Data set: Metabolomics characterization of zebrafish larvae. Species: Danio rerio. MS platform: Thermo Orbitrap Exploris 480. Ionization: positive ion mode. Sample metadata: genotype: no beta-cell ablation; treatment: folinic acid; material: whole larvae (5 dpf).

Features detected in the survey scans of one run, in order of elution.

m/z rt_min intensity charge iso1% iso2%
325.093 7.73 2.2e5 - - -
264.119 7.73 2.1e5 - - -
185.071 7.73 2.1e5 - - -
341.128 7.73 2.0e5 - - -
238.045 7.73 2.0e5 - - -
153.090 7.73 1.8e5 - - -
362.133 7.73 1.4e5 - - -
89.055 7.73 1.4e5 - - -
86.096 7.73 1.2e5 - - -
125.000 7.73 1.2e5 - - -
185.032 7.73 1.2e5 - - -
193.155 7.73 1.1e5 - - -
85.048 7.73 9.5e4 - - -
171.076 7.73 9.4e4 - - -
131.047 7.73 7.5e4 - - -
171.113 7.73 7.5e4 - - -
691.070 7.73 7.3e4 - - -
389.239 7.73 6.8e4 - - -
144.138 7.73 6.8e4 - - -
98.984 7.73 6.7e4 - - -
405.209 7.74 6.8e5 1 15 -
276.155 7.74 1.7e5 - - -
222.077 7.74 1.1e5 - - -
439.117 7.74 7.7e4 - - -
213.124 7.75 3.9e5 - - -
361.183 7.75 3.5e5 - - -
258.145 7.75 2.8e5 - - -
385.129 7.75 2.3e5 - - -
256.150 7.75 1.9e5 - - -
170.096 7.75 1.6e5 - - -
322.187 7.75 1.2e5 - - -
196.073 7.75 1.0e5 - - -
204.098 7.75 9.3e4 - - -
167.048 7.75 7.0e4 - - -
474.206 7.75 6.7e4 - - -
88.039 7.76 3.4e5 - - -
102.091 7.76 2.6e5 - - -
110.057 7.76 1.5e5 - - -
115.087 7.76 1.2e5 - - -
377.203 7.76 1.2e5 - - -
120.102 7.76 9.9e4 - - -
418.230 7.77 1.0e5 - - -
202.065 7.78 9.9e4 - - -
259.085 7.79 1.7e5 - - -
277.109 7.79 1.6e5 - - -
185.114 7.79 1.5e5 - - -
163.071 7.79 1.2e5 - - -
116.034 7.79 8.3e4 - - -
87.055 7.81 3.4e5 - - -
389.215 7.81 2.3e5 1 17 -
267.070 7.81 1.2e5 - - -
199.001 7.81 1.1e5 - - -
344.134 7.82 6.2e5 1 14 -
139.068 7.82 5.6e5 - - -
242.135 7.82 5.6e5 - - -
432.122 7.82 4.2e5 1 16 -
333.177 7.82 2.5e5 1 10 -
441.155 7.82 2.0e5 1 20 -
173.092 7.82 1.7e5 - - -
260.102 7.82 1.5e5 - - -
285.176 7.82 1.1e5 - - -
241.132 7.82 9.0e4 - - -
391.194 7.82 7.5e4 - - -
327.112 7.82 7.2e4 - - -
168.077 7.83 3.6e5 - - -
386.113 7.83 2.1e5 1 15 -
227.114 7.83 8.8e4 - - -
148.097 7.83 6.8e4 - - -
190.082 7.84 1.1e5 - - -
384.129 7.84 7.1e4 - - -
264.119 7.85 5.0e5 1 8 -
192.123 7.85 3.9e5 - - -
198.087 7.85 3.8e5 - - -
363.188 7.85 2.1e5 1 16 -
282.156 7.85 1.5e5 - - -
338.145 7.85 1.2e5 - - -
85.076 7.86 4.1e5 - - -
103.087 7.86 2.3e5 - - -
149.018 7.86 8.4e4 - - -
116.071 7.89 2.0e5 - - -
248.113 7.90 7.0e4 - - -
310.176 7.91 1.9e5 1 20 -
266.124 7.92 3.8e5 1 13 -
360.150 7.92 2.1e5 1 13 -
365.105 7.92 1.8e5 1 17 -
343.124 7.92 1.5e5 - - -
286.140 7.92 1.3e5 1 12 -
244.140 7.92 1.3e5 - - -
253.130 7.92 1.2e5 1 15 -
460.240 7.92 1.1e5 1 18 -
174.087 7.92 8.6e4 - - -
246.206 7.92 7.9e4 - - -
302.135 7.92 7.3e4 - - -
305.027 7.92 6.6e4 - - -
268.104 7.93 2.1e5 - - -
303.031 7.93 1.7e5 - - -
152.057 7.93 1.5e5 - - -
408.232 7.93 1.4e5 - - -
216.134 7.93 1.2e5 - - -
101.017 7.93 8.3e4 - - -
